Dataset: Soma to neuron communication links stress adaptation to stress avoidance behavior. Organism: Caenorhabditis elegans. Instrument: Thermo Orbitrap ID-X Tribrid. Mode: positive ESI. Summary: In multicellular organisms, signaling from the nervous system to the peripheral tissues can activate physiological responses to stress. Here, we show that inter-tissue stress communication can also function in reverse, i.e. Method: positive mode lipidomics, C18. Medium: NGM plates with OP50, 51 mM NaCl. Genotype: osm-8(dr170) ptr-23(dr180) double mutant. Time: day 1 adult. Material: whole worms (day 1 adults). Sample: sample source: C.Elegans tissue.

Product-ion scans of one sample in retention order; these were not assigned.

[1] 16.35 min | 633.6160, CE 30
strong (>30%): 95.0857 103.0776 582.1824

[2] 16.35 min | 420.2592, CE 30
strong (>30%): 51.0480 52.2715 59.0604 63.6568 75.1125 118.7186 151.5837 241.6007 277.5232 298.8499

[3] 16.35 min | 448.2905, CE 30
strong (>30%): 88.1119
medium (5-30%): 64.5577 72.6233 85.6837 110.2986 116.5446

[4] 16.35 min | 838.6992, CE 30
strong (>30%): 184.0731
medium (5-30%): 185.0766 186.0781
weak (<5%): 104.1075 105.0033 125.0002 447.1997

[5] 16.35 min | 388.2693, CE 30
strong (>30%): 88.1120
medium (5-30%): 53.2679 54.3763 56.0838 59.3590 162.3719

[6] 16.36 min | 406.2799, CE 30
strong (>30%): 64.0005 88.1120 89.9539 117.0690

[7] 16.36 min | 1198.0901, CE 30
strong (>30%): 610.5398
medium (5-30%): 266.7412 381.7239 611.5479 624.4210 983.3403
weak (<5%): 800.7988

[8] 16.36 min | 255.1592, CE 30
strong (>30%): 52.2036 111.0447 129.4020

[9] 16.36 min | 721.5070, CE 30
strong (>30%): 85.1015 478.4359 545.2859 578.5567 579.5690 580.5649 721.4990

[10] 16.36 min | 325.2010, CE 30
strong (>30%): 61.0485 62.1441 63.1355 77.5178 93.8021 106.6346 112.7757

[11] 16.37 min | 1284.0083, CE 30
strong (>30%): 148.5078 203.9176 205.6553 208.7081 693.8065 1234.6267

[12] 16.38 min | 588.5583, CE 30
strong (>30%): 299.2591 346.3338 570.5463
medium (5-30%): 104.9672 346.2862

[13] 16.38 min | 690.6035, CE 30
strong (>30%): 84.0678 94.4553 135.9418 184.9443 246.4601 398.6366

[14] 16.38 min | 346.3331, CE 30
strong (>30%): 74.0961 94.0824 158.9214 263.1911 346.3329

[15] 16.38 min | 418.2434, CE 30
strong (>30%): 75.8859 88.1120 194.8506 242.7544

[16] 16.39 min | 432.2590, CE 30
strong (>30%): 59.0605 88.1119 367.0976
medium (5-30%): 98.9444 107.9735

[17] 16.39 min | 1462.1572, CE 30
strong (>30%): 577.5551 603.5706
medium (5-30%): 184.0735 578.5516 604.5746
weak (<5%): 294.2801 308.2945 309.9727 321.3185 339.9839 603.4428 752.9235 979.2372

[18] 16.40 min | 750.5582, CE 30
strong (>30%): 88.1118
medium (5-30%): 90.5475 113.2720 126.3145 184.0747
weak (<5%): 537.1792

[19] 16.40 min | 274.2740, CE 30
strong (>30%): 274.2739
medium (5-30%): 85.9798 113.0587 193.1223 239.1278

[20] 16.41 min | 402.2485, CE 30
strong (>30%): 65.8492 88.1118 95.3626 105.7872 112.0645 126.4758 245.5363

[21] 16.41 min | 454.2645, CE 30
strong (>30%): 54.0260 57.1875 65.7076 69.6718 70.7103 85.1909

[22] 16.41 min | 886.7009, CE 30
strong (>30%): 184.0728
medium (5-30%): 849.8503

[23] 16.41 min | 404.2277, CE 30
strong (>30%): 88.1122 174.8216 193.0544 215.2069 365.7931

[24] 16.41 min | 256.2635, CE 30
strong (>30%): 256.2636
medium (5-30%): 89.0522 182.1038 194.0088

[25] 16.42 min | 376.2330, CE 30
strong (>30%): 59.0600 59.7438 88.1119 124.1810 189.5055 246.4482

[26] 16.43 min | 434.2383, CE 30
strong (>30%): 66.9190 88.1120 141.0578 188.1665

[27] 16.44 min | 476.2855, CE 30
strong (>30%): 62.9330 68.9653 74.0964 88.1123 203.0555

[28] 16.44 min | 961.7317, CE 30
strong (>30%): 204.1705
medium (5-30%): 125.9819 219.8371 219.8633 226.9163

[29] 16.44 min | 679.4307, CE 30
strong (>30%): 511.2431
medium (5-30%): 73.0623 382.9657 455.1797 512.2545

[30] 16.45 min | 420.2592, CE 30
strong (>30%): 58.8014 59.0604 79.8269 229.6516 409.0185

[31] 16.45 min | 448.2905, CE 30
strong (>30%): 88.1117
medium (5-30%): 51.8446 82.4289 112.4341 113.0609 173.4841

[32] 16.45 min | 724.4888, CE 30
strong (>30%): 92.1211 94.9809 205.7853 291.0470 511.2442 541.8758

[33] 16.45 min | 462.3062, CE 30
strong (>30%): 59.0601 88.1120 102.1274
medium (5-30%): 190.9509

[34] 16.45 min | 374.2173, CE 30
strong (>30%): 59.0606 69.0391 88.1120 91.1265 123.0807 169.0859

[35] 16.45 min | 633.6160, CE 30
strong (>30%): 88.1124 138.4943 166.6832 208.3647 220.4190 220.4475 222.3124

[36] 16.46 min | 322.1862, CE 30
strong (>30%): 105.3054 116.0710 132.3163 135.2012 305.0518

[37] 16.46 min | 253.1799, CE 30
strong (>30%): 52.2222 67.0316 80.2954 107.4312 108.7235 127.1003

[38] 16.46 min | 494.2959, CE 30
strong (>30%): 83.6779 97.0645 99.0446 120.3471 208.6465 407.0358

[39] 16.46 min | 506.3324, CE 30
strong (>30%): 88.1121 115.0758 310.1907 468.3685

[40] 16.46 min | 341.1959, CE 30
strong (>30%): 90.8816 129.6241

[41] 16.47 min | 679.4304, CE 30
strong (>30%): 441.0561 495.2674 511.2417 512.2445 551.3301 607.3927
medium (5-30%): 145.0733 259.2314 466.7152 634.8452

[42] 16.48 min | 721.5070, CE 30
strong (>30%): 85.1011 528.5153 578.5593 579.5624 580.5654
medium (5-30%): 146.1463

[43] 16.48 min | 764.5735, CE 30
strong (>30%): 102.1276
medium (5-30%): 173.1312 686.7507 701.9727

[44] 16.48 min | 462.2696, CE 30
strong (>30%): 88.1121 91.0987 96.0108 97.0646 102.1274
medium (5-30%): 185.0869 245.9324

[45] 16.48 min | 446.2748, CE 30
strong (>30%): 88.1119 102.1279 183.8912
medium (5-30%): 114.0050 257.2545

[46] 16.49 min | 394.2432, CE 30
strong (>30%): 56.4069 88.1120 149.0240 191.2268 344.5572 358.5030

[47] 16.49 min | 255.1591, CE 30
strong (>30%): 90.8316 151.8345

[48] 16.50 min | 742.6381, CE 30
strong (>30%): 81.2068 101.3490 112.2271 337.2742

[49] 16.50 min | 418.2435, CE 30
strong (>30%): 59.0601 66.9560 68.0903 88.1118 102.1270 173.9735 323.6961 374.0057 374.2644 409.6535

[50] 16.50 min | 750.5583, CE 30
strong (>30%): 88.1119
weak (<5%): 79.2104 165.7924

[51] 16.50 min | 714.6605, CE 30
strong (>30%): 113.0595 134.9091 165.9928 490.9173

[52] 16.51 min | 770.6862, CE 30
strong (>30%): 88.1120 250.2529
weak (<5%): 184.0738 238.2535 251.2570 268.2629 572.5779 590.5847

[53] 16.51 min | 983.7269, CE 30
strong (>30%): 198.0533 268.2638 282.0741 666.6412 684.6595
medium (5-30%): 154.9760 300.0871

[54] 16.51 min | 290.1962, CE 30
strong (>30%): 169.0862
medium (5-30%): 62.9402 67.0657 139.1129 153.0764 199.0113

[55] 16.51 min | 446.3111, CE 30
strong (>30%): 59.0607 88.1121 102.1272 203.4325
medium (5-30%): 183.3248

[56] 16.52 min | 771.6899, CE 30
strong (>30%): 88.1119
medium (5-30%): 89.1153 184.0735 250.2530 251.2562
weak (<5%): 88.0758 99.9431 113.0597 173.0815 268.2646 591.5938 631.5682 753.6527

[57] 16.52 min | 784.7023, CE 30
strong (>30%): 102.1275
medium (5-30%): 184.0733
weak (<5%): 95.9638 174.9500 250.2538

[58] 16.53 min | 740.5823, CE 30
strong (>30%): 85.0650 91.0539 115.0655 159.1021 187.1508 203.1796 206.8026 359.2115 375.4605 577.5609 697.5244

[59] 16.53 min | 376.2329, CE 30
strong (>30%): 59.0606 88.1120 108.6435

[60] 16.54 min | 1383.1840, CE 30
strong (>30%): 173.0811 230.8640 787.9550 897.2360 939.9092
